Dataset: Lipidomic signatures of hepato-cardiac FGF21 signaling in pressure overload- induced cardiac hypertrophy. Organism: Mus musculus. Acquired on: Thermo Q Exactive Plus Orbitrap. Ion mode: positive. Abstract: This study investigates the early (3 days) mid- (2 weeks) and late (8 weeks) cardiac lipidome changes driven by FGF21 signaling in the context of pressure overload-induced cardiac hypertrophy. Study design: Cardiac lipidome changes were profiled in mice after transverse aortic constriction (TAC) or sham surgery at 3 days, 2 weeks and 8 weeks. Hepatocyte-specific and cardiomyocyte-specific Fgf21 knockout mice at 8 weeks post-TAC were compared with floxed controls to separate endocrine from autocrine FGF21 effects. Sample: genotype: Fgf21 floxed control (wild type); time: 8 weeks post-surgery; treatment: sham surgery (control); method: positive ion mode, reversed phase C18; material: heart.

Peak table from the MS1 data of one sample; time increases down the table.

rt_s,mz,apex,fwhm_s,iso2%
428,180.1021,7.2e5,100,-
428,266.1975,6.9e5,76,-
428,817.7239,5.8e5,19,-
428,173.1076,5.7e5,44,-
428,280.1655,5.6e5,49,-
428,173.1287,5.1e5,100,-
428,304.2384,5.1e5,9,-
430,250.2025,2.2e6,76,-
430,220.1698,1.9e6,78,-
430,220.1446,1.9e6,104,-
430,273.2073,1.6e6,102,-
430,294.2289,8.5e5,63,-
430,860.6179,6.9e5,9,-
430,251.1390,6.6e5,104,-
430,300.2070,6.1e5,46,-
430,303.2543,6.1e5,67,-
430,238.1075,5.3e5,11,-
430,293.1972,5.0e5,25,-
430,208.1527,4.8e5,34,-
430,252.1820,4.7e5,30,-
430,321.2537,4.5e5,36,-
432,234.1854,2.2e6,78,-
432,215.1755,2.0e6,104,-
432,153.1024,1.5e6,106,-
432,209.1286,1.5e6,102,-
432,245.1649,1.3e6,76,-
432,893.6394,1.2e6,7,-
432,194.1178,6.9e5,67,-
432,314.2226,5.9e5,51,-
432,163.0868,4.6e5,13,-
433,228.1959,2.2e6,78,-
433,193.1701,2.1e6,104,-
433,306.2288,1.7e6,76,-
433,266.1863,1.5e6,63,-
433,235.1442,1.5e6,104,-
433,166.1340,1.3e6,78,-
433,287.2229,8.5e5,80,-
433,261.1598,8.3e5,78,-
433,295.2128,8.0e5,63,-
433,222.1680,6.8e5,15,-
433,220.1891,6.3e5,98,-
433,666.6047,6.2e5,8,-
433,309.2284,6.0e5,68,-
433,800.7256,5.7e5,17,-
433,193.1450,5.1e5,69,-
433,162.0915,5.1e5,38,-
435,263.2118,2.4e6,78,-
435,205.1337,2.2e6,104,-
435,190.1341,2.2e6,59,-
435,206.1541,2.0e6,78,-
435,255.2067,2.0e6,102,-
435,263.1754,1.2e6,61,-
435,633.5253,1.2e6,8,-
435,292.2998,9.7e5,8,-
435,816.7198,9.5e5,32,-
435,274.1913,8.8e5,102,-
435,261.1234,7.6e5,59,-
435,390.2770,7.3e5,8,-
435,271.1653,5.3e5,28,-
435,213.1680,5.3e5,78,-
437,889.6447,2.4e6,13,-
437,221.1762,2.2e6,76,-
437,266.2339,2.0e6,65,-
437,804.5557,1.8e6,10,-
437,222.1965,1.7e6,78,-
437,231.1493,1.4e6,61,-
437,244.1809,1.3e6,76,-
437,265.1910,1.2e6,100,-
437,247.1917,9.6e5,72,-
437,206.1290,9.6e5,69,-
437,277.1911,8.2e5,76,-
437,164.1436,7.1e5,373,-
437,279.2372,5.4e5,106,-
437,307.2129,4.6e5,21,-
439,237.1961,2.2e6,76,-
439,290.2338,2.1e6,69,-
439,277.2386,2.0e6,74,-
439,253.1659,1.9e6,63,-
439,212.1758,1.7e6,102,-
439,177.1025,1.7e6,106,-
439,796.5267,1.6e6,15,-
439,230.1653,1.6e6,78,-
439,249.1962,1.6e6,78,-
439,198.1602,1.5e6,76,-
439,237.2073,1.5e6,65,-
439,275.2230,1.5e6,76,-
439,291.2178,1.4e6,65,-
439,293.2223,1.2e6,80,-
439,234.1966,1.2e6,63,-
439,282.1812,1.2e6,59,-
439,154.1340,9.4e5,104,-
439,718.5760,7.9e5,25,-
439,190.1593,6.1e5,76,-
439,185.2014,5.6e5,25,-
439,213.1236,5.4e5,17,-
439,320.2446,5.1e5,25,-
439,223.1555,5.0e5,19,-
439,290.1864,4.9e5,21,-
439,293.2447,4.7e5,19,-
439,171.1130,4.7e5,11,-
441,264.2183,2.2e6,32,-
441,164.1072,2.1e6,104,-
441,290.2226,1.9e6,76,-
441,239.1866,1.8e6,102,-
441,202.1440,1.7e6,28,-
441,252.1230,1.7e6,76,-
441,283.2491,1.6e6,76,-
441,243.1704,1.6e6,78,-
441,165.1024,1.3e6,102,-
441,182.1291,1.3e6,78,-
441,280.2132,1.1e6,61,-
441,259.1805,1.1e6,76,-
441,267.1815,1.0e6,61,-
441,200.1397,8.5e5,55,-
441,305.2336,8.0e5,61,-
441,225.1710,7.8e5,63,-
441,192.1232,7.0e5,65,-
441,311.1965,6.4e5,76,-
441,292.2384,6.0e5,74,-
441,255.1815,5.8e5,36,-
441,216.1497,5.5e5,76,-
441,294.2651,5.3e5,74,-
441,291.2543,5.2e5,36,-
441,275.1866,4.8e5,27,-
441,293.1860,4.7e5,15,-
441,321.2763,4.4e5,26,-
443,262.1914,2.4e6,78,-
443,233.1650,2.2e6,78,-
443,197.1287,2.2e6,78,-
443,185.1286,2.0e6,102,-
443,248.2122,2.0e6,78,-
443,223.1442,2.0e6,78,-
443,220.1810,1.8e6,76,-
443,214.1551,1.7e6,57,-
443,208.1446,1.7e6,76,-
443,239.1754,1.7e6,78,-
443,223.1918,1.6e6,67,-
443,215.1392,1.5e6,72,-
443,249.1598,1.5e6,104,-
443,247.1805,1.5e6,80,-
443,225.2073,1.2e6,67,-
443,294.2175,1.2e6,63,-
443,269.1859,1.1e6,61,-
443,254.2226,1.0e6,65,-
443,307.2604,9.7e5,76,-
443,261.2073,8.6e5,76,-
443,244.1657,8.2e5,61,-
443,258.1813,8.0e5,74,-
443,201.1235,6.6e5,65,-
443,253.2273,6.0e5,68,-
443,232.1446,5.8e5,104,-
443,250.1550,5.8e5,72,-
443,269.1971,5.5e5,59,-
443,244.2020,5.5e5,33,-
443,322.2126,4.9e5,27,-
445,253.2022,2.3e6,63,-
445,210.1602,2.1e6,104,-
445,175.1232,2.0e6,104,-
445,279.2067,1.7e6,76,-
445,272.2219,1.6e6,78,-
445,255.2179,1.6e6,76,-
445,229.1548,1.6e6,61,-
445,257.1860,1.4e6,67,-
445,226.1914,1.4e6,104,-
445,174.1491,1.3e6,104,-
445,208.1334,1.3e6,100,-
445,253.1547,1.3e6,78,-
445,308.2331,1.3e6,61,-
445,177.1237,1.2e6,61,-
445,263.1866,1.2e6,104,-
445,196.1698,1.2e6,102,-
445,186.1239,1.2e6,42,-
445,281.2335,1.2e6,63,-
445,293.2335,1.0e6,63,-
445,176.1072,9.1e5,104,-
445,219.1605,8.4e5,68,-
445,236.1869,8.3e5,63,-
445,262.2278,8.0e5,65,-
445,187.1443,6.4e5,28,-
445,162.1123,6.1e5,13,-
445,275.2119,5.9e5,33,-
445,289.2023,5.8e5,63,-
445,157.1700,5.5e5,65,-
445,302.2227,5.3e5,32,-
445,245.1942,5.0e5,17,-
445,180.1134,4.8e5,21,-
445,291.2067,4.8e5,37,-
445,319.2492,4.7e5,19,-
445,396.3323,4.6e5,15,-
447,279.2179,2.3e6,78,-
447,180.1385,2.1e6,104,-
447,225.1598,1.8e6,67,-
447,238.1631,1.6e6,65,-
447,298.2488,7.4e5,71,-
447,294.1813,5.1e5,13,-
447,208.1698,4.9e5,17,-
449,252.1707,1.9e6,70,-
449,172.1333,1.8e6,104,-
449,168.1496,1.1e6,104,-
449,230.1501,7.3e5,51,-
449,288.2070,6.3e5,57,-
449,185.1731,6.0e5,98,-
449,792.5706,5.7e5,11,-
449,209.1762,5.5e5,26,-
449,218.1541,4.6e5,71,-
449,309.2172,4.5e5,33,-
450,196.1447,2.0e6,42,-
450,234.1602,2.0e6,102,-
450,201.1599,1.7e6,104,-
450,191.1395,8.7e5,65,-
450,155.1545,5.9e5,27,-
450,283.2129,5.9e5,25,-
450,269.1761,5.3e5,100,-
450,249.1792,5.2e5,28,-
450,253.2387,5.1e5,34,-
450,170.1370,4.3e5,15,-
452,800.5603,1.6e6,10,-
452,281.2223,4.6e5,15,-
454,856.5816,1.9e6,29,-
454,798.6034,7.2e5,10,-
456,820.6244,1.3e6,8,-
456,385.2736,9.0e5,14,-
458,1055.7553,4.4e5,16,-
460,208.7742,2.3e6,10,-
460,208.7713,1.1e6,10,-
460,226.1203,9.0e5,10,-
460,166.0628,5.9e5,8,-
462,833.8030,5.4e5,8,-
464,857.5856,1.1e6,26,-
464,685.6252,3.6e5,12,-
466,860.5974,1.4e6,12,-
468,568.5782,1.7e6,10,-
468,240.2152,5.8e5,33,-
470,788.7626,8.8e5,12,-
470,1484.1060,6.2e5,8,-
472,221.1761,1.7e6,33,-
472,806.6071,1.4e6,16,-
472,302.2226,4.3e5,23,-
472,245.1941,4.2e5,27,-
472,276.1707,4.2e5,19,-
474,238.1631,1.3e6,31,-
474,756.5530,1.0e6,10,-
474,279.2372,5.0e5,23,-
474,338.3417,4.0e5,24,-
474,209.1761,3.8e5,17,-
474,279.1703,3.7e5,21,-
474,340.3938,3.6e5,12,-
474,253.2103,3.5e5,28,-
476,293.2527,1.7e6,29,-
476,306.2175,8.6e5,31,-
476,320.2332,4.7e5,14,-
476,209.1843,4.4e5,21,-
476,283.2128,4.4e5,25,-
476,249.1791,4.2e5,12,-
476,238.1074,3.7e5,19,-
476,200.1839,3.6e5,27,-
478,209.1286,1.5e6,31,-
478,207.1857,1.1e6,33,-
478,1494.1480,9.6e5,15,-
478,222.1680,7.2e5,41,-
478,152.1435,5.4e5,27,-
478,237.1234,5.0e5,27,-
478,243.1897,4.9e5,29,-
478,173.1287,4.9e5,21,-
478,293.1971,4.7e5,19,-
478,277.1546,4.4e5,27,-
478,317.2335,3.6e5,31,-
480,167.1261,9.9e5,33,-
480,157.1700,5.0e5,25,-
480,161.1156,4.8e5,21,-
480,256.1908,4.4e5,37,-
480,250.1550,4.2e5,25,-
480,163.0867,3.9e5,24,-
482,782.5677,2.3e6,15,-
482,479.4938,2.2e6,10,-
482,304.2495,1.3e6,29,-
482,160.0758,6.6e5,31,-
482,162.1126,6.1e5,25,-
482,702.6234,4.6e5,29,-
484,822.6021,1.1e6,11,-
484,183.1212,5.0e5,25,-
484,162.0914,4.8e5,60,-
484,981.7396,4.2e5,8,-
484,291.2541,4.1e5,19,-
484,271.1652,4.0e5,23,-
484,300.2069,3.8e5,31,-
485,215.1755,1.8e6,33,-
485,610.1849,1.6e6,8,-
485,267.2542,1.5e6,31,-
485,798.6009,6.0e5,12,-
485,178.0864,4.2e5,35,-
485,160.0969,3.7e5,29,-
487,820.5864,1.6e6,13,-
487,706.5765,8.1e5,13,-
487,232.1445,4.8e5,29,-
487,180.1133,4.0e5,23,-
489,783.6386,1.4e6,11,-
489,308.2331,8.8e5,31,-
489,780.5906,7.4e5,11,-
489,208.1698,4.8e5,21,-
491,795.6095,8.2e5,14,-
491,806.6074,7.0e5,8,-
493,758.5716,6.1e5,12,-
495,820.6212,8.1e5,10,-
495,919.6535,7.0e5,8,-
495,1062.7592,5.7e5,8,-
495,815.5385,5.3e5,17,-
495,982.7015,4.6e5,10,-
495,979.7123,4.3e5,8,-
497,907.6316,1.5e6,12,-
497,354.2790,6.8e5,10,-
497,310.3102,5.2e5,8,-
497,868.6533,5.1e5,8,-
497,920.6851,4.1e5,10,-
497,664.4581,4.1e5,10,-
499,261.2424,5.6e5,196,-
501,846.6373,5.9e5,8,-
503,685.6247,5.4e5,25,-
505,702.5443,8.6e5,8,-
505,479.4937,6.7e5,10,-
507,692.5235,1.2e6,8,-
507,862.6332,8.7e5,11,-
507,162.1115,5.5e5,30,-
507,790.5605,5.4e5,8,-
507,245.1941,4.6e5,17,-
509,770.6073,1.2e6,25,-
509,814.5355,8.3e5,29,-
509,832.5839,7.6e5,23,-
509,322.2125,4.7e5,19,-
509,213.1234,4.5e5,31,-
511,494.5663,1.0e6,8,-
511,242.2056,6.0e5,27,-
511,289.2022,5.1e5,17,-
511,304.2383,5.0e5,21,-
511,291.2542,4.8e5,19,-
511,209.1761,4.7e5,19,-
511,255.1815,4.5e5,23,-
511,202.1803,4.5e5,17,-
511,291.2067,4.5e5,11,-
511,293.1858,4.4e5,11,-
511,151.1119,4.2e5,21,-
511,183.1573,4.1e5,9,-
511,321.2536,4.1e5,13,-
512,213.1679,5.3e5,36,-
512,157.1700,5.1e5,13,-
512,154.1421,4.6e5,25,-
512,170.1370,4.6e5,44,-
512,208.1697,4.5e5,19,-
512,233.1285,4.1e5,29,-
512,293.2445,4.1e5,15,-
514,733.6231,2.3e6,11,-
514,605.5511,1.4e6,15,-
514,249.1791,5.1e5,27,-
516,794.6072,1.4e6,15,-
516,266.1386,5.5e5,21,-
518,748.5866,8.9e5,17,-
518,283.2015,5.9e5,13,-
518,271.2016,5.4e5,25,-
518,180.1133,4.4e5,15,-
520,808.5838,2.2e6,15,-
520,319.2492,4.5e5,19,-
520,238.1074,4.1e5,15,-
524,264.2181,2.2e6,34,-
524,684.5568,1.0e6,10,-
524,285.2365,4.8e5,31,-
524,152.1435,4.6e5,32,-
526,791.5854,2.5e6,10,-
526,867.6174,1.3e6,8,-
526,271.1652,4.9e5,32,-
528,853.6023,1.7e6,10,-
528,836.5970,1.6e6,10,-
528,738.5441,1.5e6,11,-
528,863.6070,1.5e6,11,-
528,864.6276,1.3e6,8,-
528,877.6233,1.0e6,8,-
528,839.5871,9.4e5,8,-
528,906.6384,8.4e5,8,-
528,327.0780,8.1e5,8,-
528,920.6536,6.6e5,8,-
528,173.1076,5.2e5,79,-
528,262.2000,4.8e5,13,-
528,236.2121,4.3e5,27,-
530,752.5610,7.9e5,9,-
531,681.6514,8.0e5,209,-
533,782.5694,6.5e5,11,-
533,252.1820,5.8e5,28,-
535,790.5371,1.6e6,19,-
535,764.5610,1.2e6,8,-
535,771.6382,7.5e5,8,-
535,245.1941,5.7e5,34,-
535,208.1698,5.6e5,15,-
537,537.5364,1.4e6,10,-
537,652.6362,1.3e6,10,-
537,983.8766,6.9e5,47,-
537,322.2126,5.0e5,27,-
539,909.6712,8.6e5,10,-
539,266.1387,5.5e5,17,-
539,290.1864,4.5e5,17,-
541,162.1125,6.3e5,38,-
541,155.1545,5.5e5,57,-
